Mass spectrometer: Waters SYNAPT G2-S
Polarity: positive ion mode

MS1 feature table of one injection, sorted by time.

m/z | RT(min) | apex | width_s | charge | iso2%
402.4083 | 18.15 | 4.2e2 | 50 | - | -
728.5877 | 18.15 | 4.0e2 | 37 | - | -
118.0658 | 18.15 | 3.7e2 | 15 | - | -
685.5143 | 18.15 | 3.4e2 | 49 | - | -
307.2016 | 18.21 | 1.1e3 | 218 | - | -
237.1595 | 18.21 | 1.1e3 | 204 | - | -
221.1381 | 18.21 | 8.8e2 | 86 | - | -
199.1804 | 18.21 | 8.4e2 | 226 | - | -
844.6801 | 18.21 | 7.3e2 | 172 | - | -
546.3982 | 18.21 | 5.8e2 | 99 | - | -
489.3170 | 18.21 | 5.0e2 | 37 | - | -
644.4948 | 18.21 | 4.9e2 | 74 | - | -
271.1519 | 18.21 | 4.9e2 | 82 | - | -
124.0873 | 18.27 | 1.5e3 | 160 | - | -
837.2465 | 18.27 | 9.7e2 | 54 | - | -
320.2937 | 18.27 | 8.3e2 | 180 | - | -
816.6353 | 18.27 | 7.0e2 | 86 | - | -
208.1335 | 18.27 | 4.9e2 | 25 | - | -
708.1231 | 18.27 | 4.1e2 | 29 | - | -
669.6245 | 18.27 | 3.9e2 | 29 | - | -
375.2103 | 18.27 | 3.5e2 | 29 | - | -
476.3052 | 18.35 | 1.0e3 | 135 | - | -
264.1958 | 18.35 | 4.7e2 | 136 | - | -
149.0593 | 18.35 | 4.3e2 | 20 | - | -
354.2838 | 18.41 | 6.9e2 | 246 | - | -
760.5634 | 18.41 | 6.6e2 | 86 | - | -
311.2671 | 18.41 | 6.1e2 | 86 | - | -
179.1170 | 18.41 | 5.9e2 | 61 | - | -
703.4992 | 18.41 | 5.5e2 | 17 | - | -
181.1583 | 18.41 | 5.3e2 | 61 | - | -
395.1665 | 18.41 | 4.8e2 | 45 | - | -
370.3858 | 18.41 | 4.0e2 | 49 | - | -
170.1372 | 18.49 | 1.0e3 | 131 | - | -
151.0971 | 18.49 | 6.1e2 | 74 | - | -
810.7361 | 18.49 | 5.7e2 | 49 | - | -
482.4038 | 18.49 | 5.4e2 | 57 | - | -
523.4653 | 18.49 | 4.1e2 | 32 | - | -
196.1697 | 18.49 | 3.6e2 | 41 | - | -
307.0437 | 18.55 | 1.9e3 | 29 | - | -
184.1808 | 18.55 | 1.6e3 | 119 | - | -
459.2787 | 18.55 | 9.5e2 | 184 | - | -
415.2467 | 18.55 | 9.2e2 | 41 | - | -
311.2030 | 18.55 | 9.0e2 | 131 | - | -
238.1801 | 18.55 | 8.5e2 | 226 | - | -
787.5890 | 18.55 | 8.1e2 | 82 | 1 | -
696.6446 | 18.55 | 7.8e2 | 90 | - | -
202.1803 | 18.55 | 6.1e2 | 74 | - | -
212.2012 | 18.55 | 6.1e2 | 250 | - | -
325.3278 | 18.55 | 5.9e2 | 147 | - | -
505.1108 | 18.55 | 5.5e2 | 24 | - | -
211.1810 | 18.55 | 5.2e2 | 263 | - | -
436.3617 | 18.55 | 4.3e2 | 32 | - | -
268.2631 | 18.63 | 3.6e3 | 294 | 1 | -
296.2943 | 18.63 | 1.7e3 | 299 | - | -
137.0462 | 18.63 | 1.6e3 | 32 | - | -
241.2354 | 18.63 | 1.5e3 | 157 | - | -
543.1289 | 18.63 | 8.5e2 | 120 | - | -
652.4086 | 18.63 | 8.3e2 | 184 | - | -
815.6519 | 18.63 | 7.9e2 | 66 | - | -
760.5750 | 18.63 | 7.1e2 | 41 | - | -
261.1956 | 18.63 | 7.0e2 | 167 | - | -
621.3949 | 18.63 | 6.8e2 | 81 | - | -
801.6302 | 18.63 | 5.4e2 | 82 | - | -
614.4832 | 18.63 | 5.3e2 | 25 | - | -
465.3435 | 18.63 | 4.8e2 | 64 | - | -
281.1003 | 18.63 | 4.4e2 | 123 | - | -
689.1925 | 18.69 | 1.5e3 | 49 | 1 | -
371.3265 | 18.69 | 8.6e2 | 180 | - | -
750.5172 | 18.69 | 7.8e2 | 106 | - | -
372.2305 | 18.69 | 3.3e2 | 61 | - | -
223.2166 | 18.75 | 8.5e2 | 353 | - | -
787.6127 | 18.75 | 7.1e2 | 78 | - | -
782.7191 | 18.75 | 5.5e2 | 78 | - | -
685.4455 | 18.75 | 4.7e2 | 32 | - | -
740.4663 | 18.75 | 3.4e2 | 32 | - | -
214.2527 | 18.83 | 1.8e3 | 258 | - | -
251.0465 | 18.83 | 8.1e2 | 165 | - | -
786.6048 | 18.83 | 7.5e2 | 61 | - | -
399.3570 | 18.83 | 6.7e2 | 238 | - | -
175.1327 | 18.83 | 5.8e2 | 184 | - | -
185.1659 | 18.83 | 5.4e2 | 155 | - | -
253.1919 | 18.83 | 4.9e2 | 66 | - | -
267.9989 | 18.83 | 4.5e2 | 25 | - | -
170.1181 | 18.83 | 4.3e2 | 20 | - | -
781.1310 | 18.83 | 4.0e2 | 20 | - | -
838.7806 | 18.83 | 3.4e2 | 29 | - | -
153.1011 | 18.83 | 2.9e2 | 20 | - | -
324.3255 | 18.89 | 2.1e3 | 283 | - | -
170.1653 | 18.89 | 1.5e3 | 74 | - | -
607.3821 | 18.89 | 6.7e2 | 81 | - | -
788.6108 | 18.89 | 6.3e2 | 118 | - | -
817.6472 | 18.89 | 5.9e2 | 49 | - | -
753.2267 | 18.89 | 5.5e2 | 37 | - | -
355.2175 | 18.89 | 5.0e2 | 41 | - | -
509.4537 | 18.89 | 4.8e2 | 32 | - | -
772.6110 | 18.89 | 3.6e2 | 37 | - | -
750.5280 | 18.97 | 6.9e2 | 37 | - | -
794.7169 | 18.97 | 6.5e2 | 98 | - | -
476.3099 | 18.97 | 5.4e2 | 66 | - | -
315.1781 | 18.97 | 5.0e2 | 94 | - | -
265.0197 | 18.97 | 4.7e2 | 41 | - | -
496.4182 | 18.97 | 4.4e2 | 37 | - | -
328.2084 | 19.03 | 7.4e2 | 111 | - | -
280.1899 | 19.03 | 7.3e2 | 66 | - | -
731.1315 | 19.03 | 5.5e2 | 74 | - | -
198.1592 | 19.03 | 4.5e2 | 78 | - | -
283.1746 | 19.11 | 1.3e3 | 180 | - | -
399.2498 | 19.11 | 1.2e3 | 189 | - | -
152.1073 | 19.11 | 1.2e3 | 222 | - | -
815.6385 | 19.11 | 6.7e2 | 49 | - | -
814.6343 | 19.11 | 6.1e2 | 49 | - | -
708.1218 | 19.11 | 6.0e2 | 49 | - | -
193.1698 | 19.11 | 5.4e2 | 197 | - | -
164.1066 | 19.11 | 5.3e2 | 45 | - | -
292.1903 | 19.11 | 4.9e2 | 101 | - | -
786.5857 | 19.11 | 4.9e2 | 49 | - | -
343.9918 | 19.11 | 4.7e2 | 49 | - | -
335.1658 | 19.11 | 4.6e2 | 49 | - | -
157.1336 | 19.11 | 4.2e2 | 37 | - | -
842.6692 | 19.11 | 3.9e2 | 20 | - | -
210.1574 | 19.17 | 8.9e2 | 349 | - | -
223.0628 | 19.17 | 7.6e2 | 91 | - | -
331.2031 | 19.17 | 7.6e2 | 45 | - | -
297.2166 | 19.17 | 6.6e2 | 69 | - | -
320.7182 | 19.17 | 6.3e2 | 29 | - | -
270.3149 | 19.17 | 6.2e2 | 119 | - | -
380.2965 | 19.17 | 6.0e2 | 45 | - | -
577.5109 | 19.17 | 5.1e2 | 54 | - | -
703.4195 | 19.17 | 4.5e2 | 29 | - | -
410.1833 | 19.17 | 3.9e2 | 29 | - | -
430.0863 | 19.22 | 1.4e3 | 62 | - | -
837.2394 | 19.22 | 1.1e3 | 49 | - | -
830.6649 | 19.22 | 5.1e2 | 45 | - | -
250.1791 | 19.22 | 4.0e2 | 25 | - | -
776.5827 | 19.22 | 3.7e2 | 32 | - | -
294.2070 | 19.31 | 1.3e3 | 74 | - | -
322.2111 | 19.31 | 1.2e3 | 196 | - | -
539.1610 | 19.31 | 1.0e3 | 213 | - | -
431.0876 | 19.31 | 8.2e2 | 45 | - | -
162.0917 | 19.31 | 5.6e2 | 172 | - | -
252.1962 | 19.31 | 5.3e2 | 45 | - | -
279.2081 | 19.31 | 4.4e2 | 41 | - | -
119.0869 | 19.31 | 3.7e2 | 32 | - | -
103.9560 | 19.31 | 3.6e2 | 45 | - | -
343.0737 | 19.36 | 6.7e2 | 340 | - | -
816.6516 | 19.36 | 6.0e2 | 138 | - | -
184.1695 | 19.36 | 6.0e2 | 196 | - | -
262.7583 | 19.36 | 5.3e2 | 57 | - | -
836.7667 | 19.36 | 4.7e2 | 45 | - | -
539.1696 | 19.36 | 4.1e2 | 57 | - | -
221.1396 | 19.36 | 4.0e2 | 24 | - | -
788.5984 | 19.44 | 6.9e2 | 49 | - | -
166.1344 | 19.44 | 6.9e2 | 94 | - | -
307.0410 | 19.44 | 6.7e2 | 52 | - | -
371.1025 | 19.44 | 6.2e2 | 61 | - | -
541.2634 | 19.44 | 5.8e2 | 50 | - | -
153.0921 | 19.44 | 5.0e2 | 37 | - | -
759.5691 | 19.44 | 4.9e2 | 98 | - | -
842.6600 | 19.44 | 4.3e2 | 24 | - | -
487.5043 | 19.50 | 1.2e3 | 164 | - | -
439.1946 | 19.50 | 9.4e2 | 131 | - | -
182.1905 | 19.50 | 9.3e2 | 208 | - | -
239.1495 | 19.50 | 7.2e2 | 25 | - | -
633.1099 | 19.50 | 5.7e2 | 143 | - | -
181.1578 | 19.50 | 5.5e2 | 29 | - | -
752.6378 | 19.50 | 5.3e2 | 49 | - | -
577.1230 | 19.50 | 4.5e2 | 37 | - | -
193.0345 | 19.50 | 4.5e2 | 111 | - | -
702.4102 | 19.50 | 4.3e2 | 103 | - | -
238.1994 | 19.50 | 3.9e2 | 41 | - | -
706.1301 | 19.58 | 1.7e3 | 138 | - | -
723.4988 | 19.58 | 9.6e2 | 57 | - | -
193.1448 | 19.58 | 8.4e2 | 201 | - | -
322.7133 | 19.58 | 6.0e2 | 172 | - | -
284.2939 | 19.58 | 5.5e2 | 41 | - | -
324.2017 | 19.58 | 4.8e2 | 81 | - | -
285.2897 | 19.58 | 4.6e2 | 98 | - | -
222.1698 | 19.58 | 3.9e2 | 33 | - | -
154.1227 | 19.58 | 3.7e2 | 115 | - | -
546.3982 | 19.58 | 3.2e2 | 33 | - | -
421.3505 | 19.58 | 3.1e2 | 17 | - | -
343.2953 | 19.64 | 1.2e3 | 236 | - | -
428.3713 | 19.64 | 6.1e2 | 90 | - | -
454.6032 | 19.64 | 6.0e2 | 126 | - | -
270.2164 | 19.64 | 5.9e2 | 32 | - | -
271.1512 | 19.64 | 4.5e2 | 33 | - | -
343.0204 | 19.64 | 3.8e2 | 29 | - | -
752.2386 | 19.70 | 2.1e3 | 41 | - | -
125.1077 | 19.70 | 8.7e2 | 263 | - | -
632.1121 | 19.70 | 5.9e2 | 130 | - | -
665.4199 | 19.70 | 5.0e2 | 103 | - | -
389.3934 | 19.70 | 4.7e2 | 29 | - | -
252.2060 | 19.70 | 4.6e2 | 41 | - | -
359.2386 | 19.70 | 4.5e2 | 49 | - | -
549.4854 | 19.70 | 4.5e2 | 66 | - | -
222.0843 | 19.70 | 4.1e2 | 37 | - | -
366.4092 | 19.70 | 4.1e2 | 29 | - | -
799.2452 | 19.70 | 3.8e2 | 25 | - | -
437.2031 | 19.70 | 3.8e2 | 37 | - | -
793.6803 | 19.70 | 3.4e2 | 36 | - | -
